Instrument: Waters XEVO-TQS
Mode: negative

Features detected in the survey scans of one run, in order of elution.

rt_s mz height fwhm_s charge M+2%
438 334.822 2.2e6 104 - -
438 182.932 2.2e6 49 - -
438 174.031 2.1e6 67 - -
438 255.293 2.0e6 59 - -
438 310.682 1.9e6 29 - -
438 335.206 1.9e6 14 - -
438 61.893 1.8e6 12 - -
438 254.909 1.8e6 33 - -
438 173.775 1.7e6 51 - -
438 274.183 1.6e6 16 - -
438 174.287 1.6e6 20 - -
438 61.637 1.5e6 33 - -
438 209.124 1.5e6 45 - -
438 157.253 1.4e6 31 - -
438 169.932 1.3e6 31 - -
438 235.250 1.2e6 12 - -
438 61.573 1.2e6 10 - -
438 335.398 8.4e5 18 - -
440 154.435 4.8e6 10 - -
440 263.426 4.7e6 14 - -
440 162.824 3.7e6 18 - -
440 119.084 3.5e6 22 - -
440 94.748 3.5e6 16 - -
440 162.696 3.4e6 49 - -
440 94.684 3.3e6 18 - -
440 58.370 3.1e6 10 - -
440 175.120 3.1e6 27 - -
440 334.950 2.2e6 61 - -
440 119.340 2.0e6 14 - -
440 274.952 2.0e6 14 - -
440 219.690 1.9e6 31 - -
440 209.188 1.8e6 18 - -
440 245.432 1.8e6 24 - -
440 155.459 1.8e6 33 - -
440 175.312 1.7e6 41 - -
440 220.202 1.6e6 16 - -
440 219.754 1.5e6 12 - -
440 95.260 1.5e6 8 - -
440 132.661 1.2e6 18 - -
440 322.976 1.1e6 16 - -
440 143.228 1.1e6 18 - -
440 113.128 9.0e5 31 - -
440 156.100 8.2e5 18 - -
443 173.391 4.8e6 18 - -
443 219.626 3.8e6 14 - -
443 208.611 2.3e6 24 - -
443 335.270 2.2e6 24 - -
443 182.740 2.2e6 24 - -
443 135.159 2.1e6 12 - -
443 334.886 2.0e6 20 - -
443 208.739 1.9e6 18 - -
443 245.368 1.9e6 41 - -
443 202.720 1.8e6 14 - -
443 76.623 1.8e6 16 - -
443 173.583 1.7e6 39 - -
443 76.751 1.6e6 24 - -
443 283.468 1.6e6 45 - -
443 244.535 1.5e6 16 - -
443 189.016 1.3e6 18 - -
445 194.523 2.8e6 10 - -
445 283.148 2.4e6 18 - -
445 283.340 2.3e6 10 - -
445 173.647 1.6e6 43 - -
445 283.020 1.4e6 18 - -
445 194.459 1.4e6 37 - -
449 194.715 2.6e6 49 - -
451 218.601 2.4e6 20 - -
451 234.610 2.0e6 12 - -
451 311.066 1.8e6 29 - -
451 323.296 9.6e5 14 - -
453 244.600 1.9e6 43 - -
453 283.084 1.7e6 37 - -
453 283.276 1.4e6 31 - -
455 274.055 2.9e6 8 - -
455 117.035 2.5e6 14 - -
455 287.118 2.4e6 20 - -
455 174.095 2.1e6 61 - -
455 183.188 2.0e6 20 - -
455 208.803 1.8e6 12 - -
455 156.868 1.6e6 90 - -
455 282.892 1.5e6 53 - -
455 188.760 1.5e6 31 - -
455 281.291 1.3e6 18 - -
455 216.488 1.2e6 22 - -
455 292.433 1.1e6 14 - -
455 61.509 9.2e5 20 - -
457 58.434 4.3e6 14 - -
457 213.542 3.8e6 8 - -
457 169.676 3.8e6 8 - -
457 162.824 3.3e6 12 - -
457 245.112 2.5e6 16 - -
457 196.893 1.8e6 14 - -
457 217.384 1.3e6 14 - -
457 316.957 1.3e6 27 - -
457 202.592 8.6e5 14 - -
459 59.395 3.3e6 16 - -
459 311.002 2.5e6 47 - -
459 169.740 2.3e6 22 - -
459 61.765 2.0e6 27 - -
459 311.130 2.0e6 22 - -
459 170.125 1.9e6 22 - -
459 112.744 1.8e6 10 - -
459 203.104 1.6e6 10 - -
459 203.040 1.6e6 14 - -
459 76.687 1.6e6 33 - -
459 170.189 1.6e6 16 - -
459 202.912 1.6e6 35 - -
459 182.612 1.4e6 37 - -
459 334.886 1.2e6 10 - -
459 311.194 1.1e6 18 - -
459 323.104 8.9e5 14 - -
461 263.362 3.8e6 10 - -
461 155.395 3.5e6 18 - -
461 94.940 3.3e6 10 - -
461 95.196 3.0e6 10 - -
461 116.715 2.6e6 24 - -
461 334.694 2.6e6 12 - -
461 183.060 2.3e6 41 - -
461 335.142 2.3e6 14 - -
461 62.149 1.7e6 12 - -
461 182.996 1.7e6 37 - -
461 334.630 1.7e6 27 - -
461 316.701 1.5e6 16 - -
461 283.404 1.5e6 47 - -
461 202.848 1.4e6 39 - -
461 156.740 1.3e6 16 - -
461 112.872 1.3e6 29 - -
461 337.063 1.3e6 43 - -
461 208.675 1.3e6 35 - -
461 197.021 1.3e6 20 - -
461 174.287 1.2e6 33 - -
461 212.390 1.2e6 20 - -
461 196.957 1.1e6 18 - -
463 232.689 4.8e6 22 - -
463 58.370 4.2e6 12 - -
463 58.306 3.9e6 10 - -
463 163.208 3.8e6 16 - -
463 173.519 3.2e6 10 - -
463 94.812 3.0e6 16 - -
463 94.620 2.7e6 35 - -
463 162.440 2.3e6 43 - -
463 157.060 2.3e6 14 - -
463 255.357 2.2e6 33 - -
463 58.242 1.9e6 12 - -
463 203.168 1.6e6 43 - -
463 173.711 1.5e6 12 - -
463 233.970 1.3e6 16 - -
463 62.213 1.3e6 20 - -
463 182.804 1.2e6 16 - -
463 94.492 1.2e6 12 - -
463 170.957 8.8e5 20 - -
465 219.498 4.4e6 18 - -
465 163.336 3.3e6 12 - -
465 263.490 3.0e6 8 - -
465 95.260 2.5e6 22 - -
465 235.186 2.2e6 45 - -
465 283.532 1.7e6 22 - -
465 203.232 1.6e6 31 - -
465 202.976 1.4e6 10 - -
465 512.819 1.1e6 10 - -
467 212.454 4.8e6 12 - -
467 195.292 1.2e6 16 - -
467 281.035 1.0e6 14 - -
469 262.529 2.4e6 16 - -
469 234.482 9.8e5 14 - -
471 244.728 2.2e6 31 - -
471 195.804 1.5e6 24 - -
471 220.138 1.4e6 14 - -
471 235.058 1.2e6 18 - -
473 288.975 1.2e6 14 - -
475 216.744 3.2e6 27 - -
475 202.720 2.3e6 18 - -
475 217.000 1.8e6 41 - -
475 203.296 1.3e6 22 - -
477 119.404 2.2e6 35 - -
477 273.927 1.8e6 37 - -
477 310.938 1.7e6 22 - -
477 334.630 1.6e6 16 - -
477 286.990 1.6e6 41 - -
477 255.549 1.5e6 29 - -
477 274.311 1.4e6 16 - -
477 217.128 1.3e6 14 - -
477 76.816 1.2e6 24 - -
477 113.192 1.2e6 10 - -
477 216.680 1.1e6 29 - -
477 234.866 1.1e6 29 - -
479 119.084 4.4e6 14 - -
479 233.329 3.9e6 16 - -
479 59.395 3.7e6 16 - -
479 119.276 3.3e6 22 - -
479 274.119 2.1e6 31 - -
479 157.125 2.1e6 20 - -
479 254.973 2.0e6 53 - -
479 116.587 2.0e6 12 - -
479 255.101 1.9e6 29 - -
479 310.490 1.9e6 29 - -
479 245.048 1.9e6 16 - -
479 336.743 1.9e6 22 - -
479 233.585 1.8e6 45 - -
479 335.398 1.6e6 14 - -
479 61.765 1.6e6 18 - -
479 116.523 1.6e6 18 - -
479 217.320 1.5e6 39 - -
479 362.099 1.4e6 27 - -
479 217.256 1.4e6 53 - -
479 188.632 1.2e6 16 - -
479 170.509 1.1e6 33 - -
481 58.370 4.4e6 10 - -
481 119.148 3.5e6 18 - -
481 311.194 2.2e6 29 - -
481 283.340 1.9e6 57 - -
481 169.740 1.8e6 10 - -
481 255.485 1.6e6 24 - -
481 513.139 1.6e6 16 - -
481 112.680 1.5e6 12 - -
481 219.818 1.4e6 39 - -
481 62.149 1.3e6 10 - -
481 336.871 1.2e6 24 - -
481 95.324 1.2e6 18 - -
481 132.661 1.0e6 16 - -
481 314.908 9.2e5 16 - -
483 168.331 3.9e6 16 - -
483 195.035 3.5e6 20 - -
483 163.016 3.5e6 10 - -
483 58.306 3.2e6 10 - -
483 168.075 2.3e6 8 - -
483 273.863 2.2e6 12 - -
483 157.317 2.0e6 14 - -
483 169.996 1.9e6 8 - -
483 245.112 1.8e6 53 - -
483 61.573 1.5e6 12 - -
483 234.674 1.5e6 35 - -
483 235.250 1.4e6 20 - -
483 173.711 1.3e6 10 - -
485 173.391 4.8e6 16 - -
485 118.572 3.9e6 10 - -
485 513.011 3.4e6 18 - -
485 94.876 2.9e6 22 - -
485 334.886 2.9e6 14 - -
485 118.508 2.8e6 53 - -
485 335.142 2.7e6 12 - -
485 512.819 2.5e6 16 - -
485 116.971 2.3e6 37 - -
485 58.242 2.1e6 10 - -
485 512.883 1.9e6 39 - -
485 183.124 1.6e6 22 - -
485 61.829 1.5e6 20 - -
485 195.292 1.5e6 10 - -
485 310.426 1.5e6 27 - -
485 209.380 1.4e6 18 - -
485 316.765 1.4e6 24 - -
485 188.824 1.1e6 10 - -
485 220.074 9.2e5 14 - -
485 156.548 9.1e5 16 - -
485 314.780 8.7e5 16 - -
487 273.991 2.2e6 27 - -
487 245.496 2.1e6 24 - -
487 273.543 1.3e6 35 - -
487 236.851 1.3e6 16 - -
487 183.060 1.2e6 31 - -
487 323.168 1.0e6 16 - -
489 203.104 2.3e6 20 - -
489 235.058 2.2e6 18 - -
489 234.738 2.1e6 75 - -
489 245.240 2.0e6 10 - -
489 195.228 1.6e6 55 - -
489 268.997 1.6e6 22 - -
491 254.717 2.0e6 10 - -
491 311.258 1.5e6 31 - -
491 117.803 9.3e5 18 - -
493 195.164 2.9e6 24 - -
493 197.149 2.2e6 27 - -
493 255.421 2.1e6 71 - -
493 174.479 1.7e6 27 - -
493 274.055 1.4e6 37 - -
493 287.118 1.4e6 14 - -
493 283.660 1.4e6 29 - -
496 174.607 2.9e6 18 - -
496 245.304 2.7e6 33 - -
496 208.867 2.4e6 29 - -
496 245.176 2.0e6 69 - -
496 234.610 1.9e6 37 - -
496 194.459 1.8e6 37 - -
496 273.735 1.4e6 33 - -
496 316.957 1.4e6 22 - -
496 208.675 1.3e6 16 - -
498 273.671 1.9e6 16 - -
498 280.843 1.4e6 16 - -
498 305.047 1.1e6 12 - -
498 209.316 1.1e6 20 - -
498 254.781 9.1e5 18 - -
500 232.561 4.6e6 29 - -
500 213.478 3.4e6 18 - -
500 234.994 2.5e6 10 - -
500 113.064 2.2e6 31 - -
500 263.554 2.1e6 29 - -
500 274.376 1.3e6 16 - -
500 286.670 9.9e5 14 - -
500 256.190 8.3e5 27 - -
502 118.700 5.0e6 8 - -
502 58.370 3.4e6 10 - -
502 293.393 2.0e6 41 - -
502 280.971 1.8e6 22 - -
502 171.085 1.7e6 24 - -
502 116.587 1.7e6 31 - -
502 163.400 1.4e6 14 - -
502 62.277 1.4e6 12 - -
502 311.130 1.3e6 14 - -
502 173.711 1.1e6 12 - -
502 335.398 1.1e6 16 - -
502 219.882 1.1e6 22 - -
504 163.080 4.0e6 8 - -
504 173.455 3.7e6 18 - -
504 59.395 2.8e6 16 - -
504 169.868 2.7e6 20 - -
504 155.459 2.5e6 18 - -
504 283.404 2.2e6 22 - -
504 283.532 2.0e6 29 - -
504 255.549 2.0e6 12 - -
504 61.957 1.9e6 14 - -
504 283.468 1.7e6 24 - -
504 209.188 1.7e6 43 - -
504 113.192 1.4e6 14 - -
504 247.289 1.1e6 22 - -
504 234.418 9.8e5 37 - -
506 119.020 4.0e6 14 - -
506 116.907 3.2e6 16 - -
506 119.340 3.1e6 37 - -
506 310.618 2.7e6 8 - -
506 117.227 2.5e6 35 - -
506 156.740 2.4e6 18 - -
506 233.457 2.4e6 14 - -
506 175.312 2.2e6 41 - -
506 317.085 2.1e6 20 - -
506 217.064 1.9e6 31 - -
506 217.000 1.7e6 20 - -
506 61.829 1.6e6 10 - -
506 119.404 1.6e6 12 - -
506 156.612 1.6e6 12 - -
506 156.676 1.5e6 14 - -
506 254.845 1.5e6 45 - -
506 61.637 1.4e6 16 - -
506 62.085 1.4e6 16 - -
506 143.228 1.3e6 29 - -
506 217.192 1.2e6 29 - -
506 286.798 1.2e6 31 - -
506 97.118 1.0e6 14 - -
508 335.206 2.7e6 12 - -
508 174.095 2.6e6 16 - -
508 194.843 2.5e6 22 - -
508 194.651 2.3e6 41 - -
508 182.932 2.3e6 31 - -
508 196.893 2.3e6 31 - -
508 334.822 2.2e6 10 - -
508 255.229 2.2e6 10 - -
508 219.690 2.2e6 49 - -
508 213.606 1.8e6 14 - -
508 334.566 1.7e6 45 - -
508 197.085 1.7e6 27 - -
508 61.701 1.3e6 12 - -
508 244.535 1.2e6 31 - -
508 273.415 1.2e6 33 - -
508 255.485 1.1e6 20 - -
508 132.661 1.0e6 14 - -
508 182.996 1.0e6 12 - -
508 197.277 8.7e5 16 - -
510 118.956 4.6e6 45 - -
510 244.792 4.1e6 12 - -
510 334.758 3.9e6 12 - -
510 119.276 3.4e6 16 - -
510 233.521 2.5e6 63 - -
510 168.267 1.7e6 14 - -
510 168.203 1.4e6 14 - -
510 310.874 1.3e6 22 - -
510 233.649 1.3e6 24 - -
510 305.175 1.2e6 14 - -
510 255.742 8.9e5 16 - -
512 273.799 1.9e6 112 - -
512 203.040 1.8e6 12 - -
512 216.872 1.6e6 24 - -
512 216.936 1.6e6 18 - -
514 194.523 2.3e6 16 - -
514 284.941 8.6e5 22 - -
516 272.775 1.1e6 16 - -
518 292.369 1.1e6 33 - -
520 209.124 2.3e6 12 - -
520 217.128 2.1e6 47 - -
520 169.932 2.1e6 43 - -
520 173.775 1.3e6 20 - -
520 236.915 1.1e6 18 - -
522 173.391 4.7e6 18 - -
522 173.519 4.4e6 12 - -
522 162.824 3.6e6 14 - -
522 162.888 3.3e6 12 - -
522 244.728 3.2e6 18 - -
522 213.542 2.6e6 18 - -
522 173.583 2.4e6 61 - -
522 173.647 1.6e6 61 - -
522 244.600 1.5e6 35 - -
522 235.250 1.4e6 16 - -
